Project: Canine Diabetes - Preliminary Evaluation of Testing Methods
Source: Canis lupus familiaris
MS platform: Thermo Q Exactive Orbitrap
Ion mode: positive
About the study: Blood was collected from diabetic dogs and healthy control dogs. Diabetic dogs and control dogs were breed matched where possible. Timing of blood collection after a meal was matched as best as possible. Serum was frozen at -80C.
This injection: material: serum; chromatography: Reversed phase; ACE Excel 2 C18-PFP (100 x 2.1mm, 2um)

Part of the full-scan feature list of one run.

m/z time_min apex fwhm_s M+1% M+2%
144.9915 0.88 2.1e5 4 - -
141.1273 0.88 1.6e5 3 - -
249.1550 0.88 9.3e5 1 10 -
254.1490 0.88 5.2e5 1 14 -
189.0864 0.88 4.4e5 2 - -
106.0862 0.88 1.1e6 2 - -
278.0797 0.88 6.4e5 2 8 -
204.0862 0.88 2.0e5 3 - -
286.1135 0.89 3.5e5 3 - -
181.1538 0.89 3.2e5 1 - -
88.0392 0.89 2.8e5 10 - -
207.1446 0.89 2.0e5 2 - -
185.1532 0.89 1.9e5 15 - -
138.0786 0.89 1.6e5 1 - -
70.0125 0.89 7.9e5 3 - -
231.1443 0.89 5.6e5 2 - -
98.0574 0.89 3.3e5 2 - -
242.1240 0.89 3.3e5 1 - -
183.0758 0.89 1.8e5 2 - -
152.0372 0.89 1.0e6 2 - -
158.9610 0.89 9.4e5 19 - -
133.0736 0.89 6.6e5 2 - -
154.0584 0.89 4.6e5 2 - -
104.0339 0.89 2.3e5 3 - -
157.5362 0.89 1.9e5 3 - -
207.1697 0.90 9.4e5 2 9 -
134.5737 0.90 3.3e5 2 - -
110.0085 0.90 1.7e5 14 - -
226.0814 0.90 1.9e5 3 - -
268.1646 0.90 1.7e5 1 - -
130.0859 0.90 5.1e5 4 - -
245.1348 0.90 2.4e5 2 - -
154.0836 0.90 2.0e5 2 - -
79.5195 0.90 1.7e5 2 - -
70.0125 0.91 9.0e5 1 - -
91.0275 0.91 5.1e5 4 - -
131.0813 0.91 4.9e5 2 - -
86.0711 0.91 3.9e5 1 - -
123.0438 0.91 2.5e5 16 - -
245.1601 0.91 6.6e5 2 7 -
143.5260 0.91 4.6e5 2 - -
152.0218 0.91 3.9e5 3 - -
152.5839 0.91 2.4e5 2 - -
198.0181 0.91 4.9e5 2 - -
160.0713 0.91 3.0e5 2 - -
123.5940 0.91 2.3e5 2 - -
212.1000 0.91 2.2e5 2 - -
136.5070 0.91 1.9e5 2 - -
123.1165 0.91 1.7e5 16 - -
311.0767 0.91 1.6e5 1 - -
97.0647 0.91 1.6e5 11 - -
142.0243 0.92 7.9e5 2 - -
164.0371 0.92 2.5e5 2 - -
139.0624 0.92 2.5e5 2 - -
173.0914 0.92 6.1e5 2 - -
211.0432 0.92 5.6e5 2 - -
127.1115 0.92 2.7e5 19 - -
293.2060 0.92 5.1e5 2 - -
128.5207 0.92 4.1e5 2 - -
143.0562 0.92 3.7e5 2 - -
137.5260 0.92 2.7e5 2 - -
297.1522 0.92 2.3e5 2 - -
140.0289 0.92 1.8e5 3 - -
70.0125 0.93 9.6e5 2 - -
206.0877 0.93 5.1e5 2 - -
279.1909 0.93 4.0e5 2 - -
161.8937 0.93 3.0e5 2 - -
274.0913 0.93 1.8e5 3 - -
163.1095 0.93 1.0e6 2 - -
119.0814 0.93 7.5e5 3 - -
113.0232 0.93 3.3e5 300 - -
184.0597 0.93 2.3e5 2 - -
162.3272 0.93 4.1e5 2 - -
161.8999 0.93 1.9e5 1 - -
200.9953 0.94 4.3e5 7 - -
177.9794 0.94 3.2e5 3 - -
203.0334 0.94 3.0e5 2 - -
176.9714 0.94 2.9e5 11 - -
205.0809 0.94 1.6e5 3 - -
146.0808 0.94 1.0e6 2 - -
82.0263 0.94 3.2e5 7 - -
171.1376 0.94 3.2e5 15 - -
176.0914 0.94 1.7e5 2 - -
142.9619 0.94 1.6e5 8 - -
108.5364 0.94 4.4e5 3 - -
185.0233 0.94 2.9e5 3 - -
132.0033 0.94 2.4e5 15 - -
210.0603 0.94 2.3e5 2 - -
100.0327 0.95 3.3e5 11 - -
168.0322 0.95 3.4e5 3 - -
180.9895 0.95 1.8e5 10 - -
127.0500 0.96 1.2e6 2 6 -
157.0606 0.96 8.6e5 2 7 -
126.0219 0.96 1.6e5 3 - -
115.0753 0.96 6.7e5 92 10 -
120.0235 0.96 3.6e5 19 - -
223.9879 0.96 1.6e5 14 - -
132.0654 0.96 8.4e5 3 - -
197.0892 0.96 6.6e5 2 - -
112.0756 0.96 5.7e5 3 7 -
70.0649 0.96 2.4e5 3 - -
196.0632 0.96 2.3e5 2 - -
129.1020 0.96 2.3e5 2 - -
150.0314 0.96 2.1e5 2 - -
176.1040 0.96 2.0e5 3 - -
178.5813 0.96 1.6e5 2 - -
118.5257 0.97 3.1e5 4 - -
201.0614 0.97 4.6e5 2 - -
184.0713 0.98 7.4e5 2 8 6
205.0014 0.98 2.6e5 4 - -
173.0554 0.98 1.6e5 2 - -
121.0283 0.98 1.6e5 4 - -
190.0818 0.98 4.8e5 2 11 -
109.5204 0.99 5.2e5 4 - -
282.1176 0.99 1.8e5 2 - -
103.0389 0.99 1.0e6 3 5 -
181.0527 0.99 1.7e5 2 - -
233.1238 1.00 4.7e5 2 - -
156.0414 1.00 2.4e5 9 - -
158.0026 1.00 4.1e5 19 - -
212.1024 1.00 3.5e5 2 - -
186.9558 1.00 2.7e5 15 - -
162.9972 1.00 1.9e5 15 - -
257.1599 1.00 3.2e5 2 13 -
113.0708 1.00 3.1e5 2 - -
142.0473 1.01 8.3e5 3 5 14
161.9691 1.01 1.9e5 10 - -
185.0302 1.01 1.8e5 2 - -
166.0835 1.01 1.0e6 2 8 -
278.1228 1.01 1.8e5 2 - -
226.0551 1.01 1.7e5 7 - -
139.9820 1.02 7.8e5 19 - -
186.9804 1.02 2.6e5 16 - -
111.0392 1.02 3.0e5 8 - -
146.5384 1.02 2.1e5 2 - -
217.0678 1.02 1.6e5 3 - -
130.0861 1.02 1.3e6 3 7 -
109.0317 1.02 4.0e5 2 - -
99.0032 1.02 1.8e5 14 - -
148.0183 1.02 1.8e5 10 - -
212.1123 1.02 1.7e5 3 - -
225.1226 1.02 1.6e5 2 - -
229.1289 1.03 5.0e5 2 8 -
173.1645 1.04 8.5e5 2 10 -
128.0191 1.04 3.9e5 19 13 -
150.0139 1.04 3.8e5 16 - -
189.1228 1.04 2.9e5 2 - -
184.0577 1.04 1.7e5 2 - -
146.0445 1.05 7.0e5 3 - -
200.0971 1.05 2.3e5 2 - -
116.5100 1.05 2.1e5 2 - -
122.0190 1.05 4.5e5 19 - -
128.0340 1.05 2.4e5 3 - -
190.1070 1.06 2.7e5 3 - -
148.0601 1.07 1.1e6 2 5 -
129.0258 1.07 3.9e5 2 - -
226.1184 1.07 3.7e5 2 - -
170.0418 1.07 1.7e5 3 - -
90.9766 1.07 1.6e5 11 - -
145.1086 1.07 1.6e5 2 - -
295.0951 1.07 4.0e5 2 11 -
106.0499 1.07 2.3e5 2 - -
117.5180 1.07 2.3e5 2 - -
123.0258 1.07 1.8e5 2 - -
126.0661 1.08 8.8e5 1 - -
176.1277 1.08 5.4e5 2 - -
226.1099 1.08 4.3e5 1 - -
158.0446 1.08 3.6e5 2 - -
125.0234 1.08 2.7e5 3 - -
136.5313 1.08 2.3e5 2 - -
139.5219 1.08 2.2e5 2 - -
162.0756 1.08 2.0e5 4 - -
172.0964 1.08 2.1e5 1 - -
249.1073 1.08 4.7e5 2 - -
91.0274 1.09 5.5e5 12 - -
242.0763 1.09 1.8e5 2 - -
143.9585 1.09 1.7e5 10 - -
131.1175 1.09 1.0e6 2 - -
219.0078 1.09 1.8e5 1 - -
197.0528 1.09 7.3e5 2 - -
292.1495 1.09 3.0e5 2 - -
114.0912 1.09 2.2e5 26 - -
220.0486 1.10 2.1e5 2 - -
202.0382 1.10 9.3e5 3 - -
162.0500 1.10 5.4e5 2 - -
319.1167 1.10 4.4e5 2 - -
203.0514 1.10 3.9e5 3 - -
235.1648 1.10 3.7e5 2 - -
390.1894 1.10 3.7e5 2 - -
73.0778 1.10 2.3e5 3 - -
218.0103 1.11 4.1e5 3 - -
245.1602 1.11 3.1e5 2 - -
101.0597 1.11 1.3e6 4 - -
146.0921 1.11 3.0e5 2 - -
273.1113 1.11 2.0e5 2 - -
81.5205 1.11 8.4e5 19 - -
100.0752 1.11 3.4e5 3 - -
70.0125 1.12 1.0e6 14 - -
88.0870 1.12 1.7e5 2 - -
125.0024 1.12 1.6e5 3 - -
